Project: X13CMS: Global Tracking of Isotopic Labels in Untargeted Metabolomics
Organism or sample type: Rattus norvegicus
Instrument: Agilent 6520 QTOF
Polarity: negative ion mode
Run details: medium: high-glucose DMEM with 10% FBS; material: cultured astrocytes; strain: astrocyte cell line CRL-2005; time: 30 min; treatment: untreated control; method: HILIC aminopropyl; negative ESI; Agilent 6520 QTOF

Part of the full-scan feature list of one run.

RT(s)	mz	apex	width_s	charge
1289	384.716	1.9e4	94	-
1292	444.671	2.7e4	92	-
1292	210.841	2.5e4	112	-
1292	442.674	2.3e4	93	-
1292	272.793	1.8e4	104	-
1293	268.799	8.7e4	105	-
1293	266.802	5.3e4	105	-
1295	446.668	1.8e4	93	-
1296	502.629	3.3e4	95	1
1296	326.757	2.9e4	96	-
1297	324.760	1.4e4	98	-
1298	152.882	4.0e4	112	-
1298	328.754	2.4e4	96	-
1298	208.844	1.9e4	110	-
1303	92.928	3.8e5	176	-
1304	94.925	2.4e5	175	-
1305	96.922	4.2e4	177	-
1322	284.773	2.6e4	59	-
1322	282.776	1.5e4	60	-
1325	286.770	1.8e4	54	-
1334	132.011	2.3e4	32	-
1339	154.061	9.8e4	79	-
1352	300.747	1.9e4	62	-
1360	334.134	2.8e4	53	1
1361	298.158	3.7e4	60	1
1361	292.138	1.6e4	47	-
1371	108.901	1.1e5	54	-
1371	110.898	8.0e4	54	-
1372	112.895	1.8e4	53	-
1378	209.079	4.2e4	12	-
1378	293.031	2.8e4	7	-
1378	211.076	1.5e4	14	-
1380	125.000	1.6e4	7	-
1382	89.024	7.4e6	8	1
1382	92.034	2.9e5	8	-
1382	43.020	1.1e5	8	-
1382	162.956	5.4e4	10	-
1382	179.055	2.4e4	7	-
1382	164.953	2.2e4	9	-
1383	146.982	1.2e5	11	-
1383	148.979	4.0e4	10	-
1383	217.010	8.8e4	8	-
1383	171.026	8.6e4	10	-
1383	221.012	7.3e4	7	-
1384	201.037	2.5e5	13	1
1384	187.000	3.0e4	9	-
1385	204.047	1.9e4	13	-
1386	172.985	1.7e4	47	-
1387	301.093	1.5e4	21	-
1391	141.016	1.4e5	25	1
1392	59.014	1.5e5	38	-
1392	157.004	7.2e4	37	1
1400	127.000	1.1e5	44	-
1400	173.103	8.8e4	53	1
1408	142.974	4.1e4	49	1
1410	241.090	2.2e4	54	-
1411	102.956	3.5e4	63	-
1443	128.959	7.8e4	49	-
1444	112.985	1.8e5	53	1
1446	218.102	1.2e5	19	1
1447	286.088	1.9e4	17	1
1448	44.999	1.6e5	64	-
1457	211.996	4.9e4	22	1
1458	196.021	1.1e5	22	1
1459	127.000	8.2e4	81	-
1461	185.993	1.8e4	42	-
1470	129.038	7.6e4	33	1
1471	295.032	8.7e4	28	1
1472	279.058	1.6e5	28	1
1472	257.075	2.3e4	28	1
1472	446.054	2.2e4	23	1
1473	128.035	1.3e6	34	-
1474	430.080	1.5e4	23	1
1474	226.011	5.6e4	36	1
1479	210.037	1.1e5	38	1
1505	320.995	1.5e4	71	-
1507	156.990	1.6e5	138	-
1516	223.018	2.7e4	179	-
1517	238.992	1.6e4	87	-
1518	141.016	4.4e5	335	1
1546	213.084	1.9e4	89	1
1546	225.097	1.6e4	42	-
1550	243.074	3.2e4	69	-
1552	145.097	2.6e5	75	-
1552	313.182	3.0e4	49	1
1553	227.099	7.0e4	77	-
1558	146.100	2.0e4	75	-
1565	357.168	1.7e4	98	-
1589	135.029	7.7e4	136	1
1603	131.082	2.2e4	86	-
1685	99.006	2.0e4	289	-
1697	217.001	3.7e4	107	-
1704	201.024	3.4e4	97	-
1747	290.086	2.0e4	75	1
1752	296.106	1.9e4	80	1
1765	195.049	2.4e4	116	-
1769	286.121	3.2e4	82	-
1770	313.133	4.4e4	63	1
1771	307.112	1.5e4	63	-
1809	165.039	1.5e4	190	-
1875	174.991	2.0e4	129	-
1877	299.003	1.5e4	86	1
1878	217.001	1.3e5	97	-
1891	202.025	2.2e4	104	-
1891	76.970	1.5e4	195	-
1892	172.957	1.4e4	174	-
1896	203.022	1.8e4	99	-
1897	201.024	1.1e5	104	-
1899	236.990	2.3e4	106	-
1925	159.013	1.5e4	115	-
1977	132.029	2.5e5	22	1
1979	301.061	3.8e4	21	-
1983	146.045	1.4e6	22	1
1984	315.077	1.1e5	20	1
1984	102.055	5.9e4	21	1
1984	128.034	3.9e4	21	-
1984	331.048	3.3e4	19	1
1984	337.058	2.3e4	22	1
1984	228.043	2.2e4	28	-
1992	168.026	3.9e4	35	1
2004	662.096	4.7e4	17	1
2017	167.020	4.7e4	21	-
2040	56.996	1.5e4	310	-
2061	242.078	1.0e5	22	1
2061	244.057	5.1e4	22	1
2061	168.041	4.1e4	23	-
2061	96.970	3.6e4	24	-
2120	239.015	3.4e4	30	1
2163	306.074	1.9e4	66	-
2196	353.046	2.5e5	38	1
2199	314.116	3.3e4	26	1
2229	295.040	5.5e4	24	1
2279	333.089	2.1e4	23	1
2280	526.160	4.2e4	26	1
2296	172.956	2.5e4	255	-
2297	318.074	3.1e4	17	1
2318	289.099	3.2e5	20	1
2318	333.088	1.4e5	20	1
2319	355.070	3.8e4	22	-
2319	667.184	3.2e4	15	1
2323	307.109	1.7e5	19	1
2333	161.044	1.3e5	14	1
2340	147.029	2.7e4	19	-
2340	131.034	1.6e4	15	1
2350	117.018	5.1e5	19	1
2350	99.006	1.7e4	378	-
2352	73.029	2.5e4	25	1
2352	139.000	1.8e4	19	1
2355	133.013	4.3e5	23	1
2355	115.003	2.9e4	45	1
2368	103.003	2.2e4	16	1
2369	628.050	1.9e4	16	1
2370	606.069	1.3e5	17	1
2371	302.530	2.3e4	17	2
2376	425.077	1.9e5	23	1
2376	447.058	2.5e4	22	1
2382	110.984	3.2e4	21	-
2384	78.959	2.1e4	22	-
2387	265.040	2.7e4	22	-
2387	565.042	1.9e4	23	1
2388	571.062	4.3e4	23	-
2390	523.043	2.7e4	23	1
2404	96.960	6.9e5	23	-
2404	98.957	3.1e4	24	-
2404	79.957	3.0e4	22	-
2404	196.923	2.9e4	21	-
2404	314.874	1.5e4	13	-
2405	194.926	2.8e5	21	-
2405	216.908	4.2e4	19	-
2411	118.941	1.6e4	33	-
2414	174.937	2.6e4	7	-
2415	88.988	5.2e4	6	-
2417	133.013	4.1e4	11	1
2417	145.013	3.5e4	10	-
2430	323.026	1.7e4	18	1
2435	346.052	3.9e4	18	1
2450	121.029	1.5e4	20	1
2452	165.018	1.0e5	17	1
2464	172.956	3.0e4	60	-
2470	194.906	2.4e4	58	-
2471	216.979	5.6e4	23	1
2487	78.959	1.1e5	33	-
2487	176.936	3.6e4	23	-
2487	292.921	2.8e4	17	-
2487	216.926	2.2e4	32	-
2488	96.969	4.0e5	32	-
2488	194.944	1.3e5	22	-
2489	174.945	6.2e4	47	-
2489	314.900	1.9e4	23	-
2489	196.898	1.9e4	37	-
2521	194.904	2.9e4	22	-
2537	611.139	1.5e5	26	1
2537	633.120	2.2e4	29	1
2538	305.065	3.5e4	26	1
2544	194.906	3.2e4	37	-
